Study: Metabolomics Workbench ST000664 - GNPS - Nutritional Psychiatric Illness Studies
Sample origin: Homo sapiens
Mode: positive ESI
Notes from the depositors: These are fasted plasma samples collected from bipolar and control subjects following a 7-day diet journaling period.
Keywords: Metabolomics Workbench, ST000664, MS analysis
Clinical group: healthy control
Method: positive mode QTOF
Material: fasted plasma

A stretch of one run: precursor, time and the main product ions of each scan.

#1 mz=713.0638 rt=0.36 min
#Peak m/z	RelativeIntensity
285.030	0.373
287.026	0.213
336.033	0.277
338.030	1.000
340.027	0.814
391.030	0.373
393.026	0.463
444.029	0.481
446.026	0.866
448.024	0.328
497.029	0.336
499.026	0.928
501.022	0.533
607.023	0.245

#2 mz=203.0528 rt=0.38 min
#Peak m/z	RelativeIntensity
96.922	0.041
104.991	0.045
120.966	1.000
203.052	0.576

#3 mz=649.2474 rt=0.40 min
#Peak m/z	RelativeIntensity
136.940	0.683
234.915	0.544
292.874	0.683
294.869	0.381
299.139	0.589
300.943	0.389
301.123	0.375
354.977	0.563
387.001	0.404
452.798	0.522
456.890	0.437
484.926	0.611
550.784	0.514
649.241	1.000

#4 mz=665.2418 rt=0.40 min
#Peak m/z	RelativeIntensity
136.939	0.590
138.940	0.430
218.943	0.460
292.874	0.852
315.121	0.506
316.922	0.831
482.928	0.417
484.921	0.378
554.864	1.000
564.928	0.601
566.921	0.596
605.234	0.378
647.251	0.368
665.251	0.655

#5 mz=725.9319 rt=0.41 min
#Peak m/z	RelativeIntensity
136.940	0.685
218.941	0.554
234.921	0.843
292.873	0.781
294.868	0.509
316.920	0.791
332.892	0.470
333.899	0.528
488.835	0.505
496.900	0.630
529.861	0.475
627.817	1.000
627.863	0.735
644.768	0.497

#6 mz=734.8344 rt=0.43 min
#Peak m/z	RelativeIntensity
112.896	0.170
136.940	0.163
218.944	0.172
276.902	0.137
292.875	0.947
300.948	0.194
316.920	0.354
456.881	0.432
472.854	0.374
538.881	0.226
554.854	0.729
570.829	0.212
636.865	0.372
734.833	1.000

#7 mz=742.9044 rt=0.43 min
#Peak m/z	RelativeIntensity
136.941	0.183
218.943	0.274
292.874	0.221
300.946	0.531
316.919	0.346
382.949	0.140
398.920	0.176
464.949	0.394
480.927	0.384
562.763	0.152
562.928	0.619
578.895	0.371
644.928	0.234
742.909	1.000

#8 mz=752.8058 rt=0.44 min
#Peak m/z	RelativeIntensity
292.875	0.350
294.873	0.565
294.929	0.127
310.848	0.169
316.919	0.214
392.904	0.179
472.858	0.123
474.853	0.479
490.830	0.180
556.858	0.210
556.908	0.140
572.832	0.533
654.830	0.264
752.811	1.000

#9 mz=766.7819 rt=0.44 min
#Peak m/z	RelativeIntensity
112.894	0.121
234.916	0.138
292.875	0.945
308.849	0.368
316.921	0.310
332.892	0.126
390.855	0.168
414.894	0.153
472.853	0.493
488.828	0.542
570.826	0.473
586.805	0.538
668.808	0.494
766.780	1.000

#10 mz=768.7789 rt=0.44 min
#Peak m/z	RelativeIntensity
234.915	0.191
292.875	0.339
294.873	0.516
316.917	0.155
332.899	0.145
392.847	0.162
392.903	0.274
472.855	0.175
474.855	0.275
490.822	0.309
572.829	0.461
588.797	0.438
670.805	0.331
768.780	1.000

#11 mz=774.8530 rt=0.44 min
#Peak m/z	RelativeIntensity
136.940	0.155
218.943	0.246
234.915	0.252
300.946	0.213
316.919	0.877
332.891	0.194
398.921	0.240
414.899	0.261
480.925	0.241
496.898	0.764
578.899	0.509
594.878	0.762
676.879	0.332
774.852	1.000

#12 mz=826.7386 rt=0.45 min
#Peak m/z	RelativeIntensity
234.917	0.236
292.875	0.260
332.895	0.231
334.893	0.224
450.819	0.183
466.781	0.188
472.844	0.305
488.827	0.178
532.832	0.379
548.789	0.264
570.815	0.308
630.823	0.437
646.921	0.287
826.740	1.000
